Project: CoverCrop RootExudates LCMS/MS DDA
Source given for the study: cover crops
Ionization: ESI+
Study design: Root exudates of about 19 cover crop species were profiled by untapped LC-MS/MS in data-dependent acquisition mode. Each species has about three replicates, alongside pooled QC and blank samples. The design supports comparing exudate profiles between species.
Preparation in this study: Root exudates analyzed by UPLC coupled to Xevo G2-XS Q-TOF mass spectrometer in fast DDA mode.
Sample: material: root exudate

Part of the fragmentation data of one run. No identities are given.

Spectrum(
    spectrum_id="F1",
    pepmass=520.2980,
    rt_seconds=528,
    mz=[184.079, 463.241, 381.192, 438.303, 207.069, 210.184, 345.172, 393.095, 237.118, 479.209, 356.298, 513.945, 388.132, 345.093],
    intensity=[100, 36, 34, 28, 28, 28, 28, 27, 26, 25, 23, 23, 22, 21]
)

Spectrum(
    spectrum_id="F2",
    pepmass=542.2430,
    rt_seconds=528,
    mz=[360.131, 460.740, 199.118, 223.145, 524.351, 265.105, 149.025, 341.026, 525.262, 221.083, 398.310, 506.233, 512.174, 166.091],
    intensity=[100, 74, 51, 48, 47, 41, 37, 34, 33, 31, 31, 31, 29, 28]
)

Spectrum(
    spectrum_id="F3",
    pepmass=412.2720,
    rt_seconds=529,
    mz=[280.264, 281.268, 298.277, 100.112, 163.150, 149.025, 198.184, 181.160, 180.174, 180.185, 114.054, 115.038, 196.134],
    intensity=[100, 18, 17, 16, 9, 8, 8, 7, 5, 4, 4, 4, 3]
)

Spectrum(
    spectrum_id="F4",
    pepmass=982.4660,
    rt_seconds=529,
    mz=[982.465, 241.106, 859.292, 861.386, 517.248, 449.193, 155.064, 449.208, 879.417, 489.234, 793.331, 809.029, 125.093, 629.341],
    intensity=[100, 15, 14, 13, 13, 13, 11, 11, 11, 11, 11, 10, 10, 9]
)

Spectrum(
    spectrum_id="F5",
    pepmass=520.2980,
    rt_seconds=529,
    mz=[184.070, 227.082, 481.588, 143.112, 439.093, 490.921, 396.293, 369.182, 123.125, 503.261, 220.138, 299.208, 124.076, 212.121],
    intensity=[100, 86, 68, 67, 66, 64, 58, 57, 56, 56, 53, 48, 47, 46]
)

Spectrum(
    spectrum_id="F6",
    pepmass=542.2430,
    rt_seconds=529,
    mz=[199.178, 263.118, 542.246, 198.121, 270.122, 524.311, 149.022, 189.058, 335.170, 460.104, 230.117, 357.132, 459.182, 137.094],
    intensity=[100, 42, 36, 35, 31, 31, 28, 28, 26, 26, 25, 25, 25, 24]
)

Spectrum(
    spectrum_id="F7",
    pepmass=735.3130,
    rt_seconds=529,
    mz=[691.344, 691.319, 166.091, 691.359, 516.257, 208.080, 143.114, 689.478, 692.329, 207.081, 359.176, 345.207, 413.111, 695.136],
    intensity=[100, 83, 63, 37, 34, 27, 27, 26, 25, 22, 21, 21, 21, 21]
)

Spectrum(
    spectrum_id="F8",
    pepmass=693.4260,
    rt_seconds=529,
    mz=[99.048, 528.282, 265.111, 414.331, 621.438, 131.072, 239.069, 568.435, 372.188, 612.968, 133.086, 399.031, 538.320, 611.392],
    intensity=[100, 77, 65, 60, 57, 55, 55, 52, 51, 51, 47, 45, 45, 45]
)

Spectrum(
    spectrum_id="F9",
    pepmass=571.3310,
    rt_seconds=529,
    mz=[531.253, 135.046, 553.242, 343.129, 451.186, 206.191, 532.280, 129.017, 481.265, 435.350, 391.174, 443.178, 223.104, 471.754],
    intensity=[100, 74, 74, 69, 64, 59, 57, 56, 56, 54, 51, 51, 49, 49]
)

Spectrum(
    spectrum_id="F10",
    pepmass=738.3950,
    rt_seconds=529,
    mz=[457.164, 517.109, 251.081, 647.286, 265.119, 628.848, 576.279, 509.699, 133.092, 642.403, 614.308, 359.103, 681.266, 721.343],
    intensity=[100, 97, 80, 73, 70, 70, 65, 63, 60, 60, 57, 55, 55, 53]
)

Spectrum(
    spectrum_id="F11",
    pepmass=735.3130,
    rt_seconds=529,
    mz=[735.323, 691.327, 591.235, 248.135, 363.257, 366.717, 322.187, 99.045, 475.228, 714.645, 732.133, 636.357, 652.264, 660.311],
    intensity=[100, 16, 4, 4, 4, 3, 3, 3, 3, 2, 2, 2, 2, 2]
)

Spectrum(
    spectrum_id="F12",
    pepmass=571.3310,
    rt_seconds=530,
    mz=[531.285, 451.205, 349.213, 525.230, 451.184, 272.215, 384.145, 311.159, 267.102, 289.151, 297.156, 287.122, 423.247, 489.175],
    intensity=[100, 96, 94, 72, 68, 64, 64, 62, 56, 55, 45, 42, 42, 42]
)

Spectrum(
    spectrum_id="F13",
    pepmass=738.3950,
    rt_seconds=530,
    mz=[738.405, 715.689, 506.590, 413.145, 415.778, 599.215, 693.320, 682.700, 624.226, 577.327, 697.301, 545.093, 169.097, 661.417],
    intensity=[100, 19, 17, 12, 12, 11, 11, 10, 10, 9, 9, 9, 8, 8]
)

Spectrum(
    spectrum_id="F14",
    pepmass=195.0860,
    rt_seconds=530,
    mz=[165.072, 180.092, 179.085, 180.102, 166.072, 181.090],
    intensity=[100, 22, 16, 13, 7, 4]
)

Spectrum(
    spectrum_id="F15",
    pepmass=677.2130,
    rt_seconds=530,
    mz=[265.107, 207.065, 619.210, 453.151, 189.062, 407.183, 619.179, 194.137, 149.021, 208.071, 247.110, 355.080, 512.263, 561.145],
    intensity=[100, 98, 59, 53, 52, 43, 41, 35, 34, 34, 34, 30, 27, 25]
)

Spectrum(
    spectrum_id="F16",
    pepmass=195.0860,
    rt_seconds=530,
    mz=[165.071, 179.091, 180.095, 166.074, 155.095, 167.089, 152.065, 181.109, 167.082],
    intensity=[100, 21, 17, 11, 6, 5, 5, 4, 3]
)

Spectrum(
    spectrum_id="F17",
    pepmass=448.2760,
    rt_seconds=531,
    mz=[411.182, 179.119, 258.094, 408.230, 391.262, 301.201, 361.297, 265.131, 231.111, 343.751, 325.777, 185.038, 247.139, 366.334],
    intensity=[100, 59, 51, 50, 46, 44, 33, 30, 28, 27, 25, 25, 25, 25]
)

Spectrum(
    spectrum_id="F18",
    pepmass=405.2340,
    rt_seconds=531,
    mz=[387.254, 214.184, 292.243, 359.259, 277.208, 95.090, 277.151, 317.241, 318.255, 387.285, 253.116, 126.095, 365.214, 189.063],
    intensity=[100, 40, 39, 33, 33, 31, 31, 28, 26, 24, 23, 23, 22, 18]
)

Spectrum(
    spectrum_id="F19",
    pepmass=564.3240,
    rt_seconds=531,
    mz=[326.086, 251.085, 466.960, 523.191, 448.197, 472.252, 235.179, 340.659, 405.961, 441.817, 250.180, 310.082, 483.164, 231.138],
    intensity=[100, 85, 64, 61, 55, 54, 51, 51, 45, 45, 41, 41, 41, 35]
)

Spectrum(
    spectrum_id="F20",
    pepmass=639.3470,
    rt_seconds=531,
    mz=[639.340, 227.133, 163.047, 100.052, 175.100, 207.070, 283.121, 487.238, 558.240, 423.247, 437.256, 623.232, 280.131, 386.345],
    intensity=[100, 26, 21, 21, 20, 19, 19, 18, 18, 17, 16, 16, 15, 15]
)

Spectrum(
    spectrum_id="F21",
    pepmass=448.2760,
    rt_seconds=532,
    mz=[408.238, 408.264, 367.164, 402.229, 407.147, 367.292, 404.357, 407.184, 173.143, 408.177, 367.195, 387.705, 319.220, 432.163],
    intensity=[100, 32, 19, 19, 19, 18, 16, 16, 15, 15, 14, 13, 13, 13]
)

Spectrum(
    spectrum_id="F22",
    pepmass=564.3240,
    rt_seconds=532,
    mz=[564.317, 283.129, 524.199, 431.233, 321.149, 479.206, 385.133, 266.100, 294.133, 243.040, 477.391, 113.100, 274.131, 519.227],
    intensity=[100, 31, 29, 26, 23, 22, 21, 20, 19, 18, 18, 18, 18, 17]
)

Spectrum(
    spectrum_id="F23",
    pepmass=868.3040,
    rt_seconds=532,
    mz=[215.095, 265.108, 421.143, 421.161, 471.178, 868.292, 207.065, 422.156, 216.099, 207.076, 413.125, 627.201, 627.228, 174.032],
    intensity=[100, 74, 29, 26, 16, 15, 11, 8, 7, 7, 6, 6, 5, 5]
)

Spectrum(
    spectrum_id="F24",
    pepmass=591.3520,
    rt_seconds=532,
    mz=[550.284, 463.518, 143.088, 493.302, 247.139, 393.191, 113.064, 310.103, 505.037, 347.158, 378.863, 131.049, 363.146, 519.271],
    intensity=[100, 98, 96, 87, 80, 78, 74, 67, 65, 63, 63, 61, 61, 57]
)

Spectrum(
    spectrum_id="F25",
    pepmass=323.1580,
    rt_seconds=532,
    mz=[144.090, 143.084, 214.130, 203.144, 214.141, 231.137, 281.105, 231.154, 128.062, 144.102, 259.138, 122.042, 185.131, 181.050],
    intensity=[100, 61, 58, 43, 33, 29, 24, 24, 22, 21, 18, 17, 17, 17]
)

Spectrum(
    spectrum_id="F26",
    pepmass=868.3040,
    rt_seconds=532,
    mz=[215.093, 421.152, 265.107, 627.206, 207.065, 422.157, 471.166, 421.130, 868.293, 266.108, 266.122, 828.903, 743.291, 566.206],
    intensity=[100, 88, 84, 34, 27, 15, 12, 12, 11, 7, 6, 5, 5, 5]
)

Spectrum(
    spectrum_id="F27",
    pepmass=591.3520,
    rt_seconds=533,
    mz=[492.267, 415.292, 391.228, 419.205, 423.245, 576.352, 244.174, 190.163, 265.099, 265.150, 216.073, 259.135, 177.051, 313.193],
    intensity=[100, 84, 78, 67, 63, 60, 54, 52, 48, 45, 44, 43, 41, 41]
)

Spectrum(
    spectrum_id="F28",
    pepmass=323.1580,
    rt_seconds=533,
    mz=[143.088, 144.087, 144.094, 213.134, 186.141, 185.131, 145.099, 231.143, 199.113, 203.141, 112.045, 143.097, 107.083, 214.124],
    intensity=[100, 68, 47, 34, 31, 28, 24, 23, 22, 20, 14, 13, 10, 10]
)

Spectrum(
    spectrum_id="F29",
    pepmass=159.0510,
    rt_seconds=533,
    mz=[115.055, 116.059, 144.058, 91.055, 131.088, 141.071, 141.081, 129.066, 103.058, 142.077, 128.067, 142.070, 144.068, 91.062],
    intensity=[100, 69, 51, 34, 21, 17, 16, 14, 14, 12, 11, 10, 8, 7]
)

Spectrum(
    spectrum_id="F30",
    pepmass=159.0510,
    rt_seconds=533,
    mz=[144.059, 115.058, 115.052, 141.072, 91.054, 116.061, 116.068, 145.062, 141.065, 117.074, 103.056, 127.056, 91.063, 144.082],
    intensity=[100, 80, 64, 45, 41, 31, 26, 17, 14, 11, 9, 6, 6, 5]
)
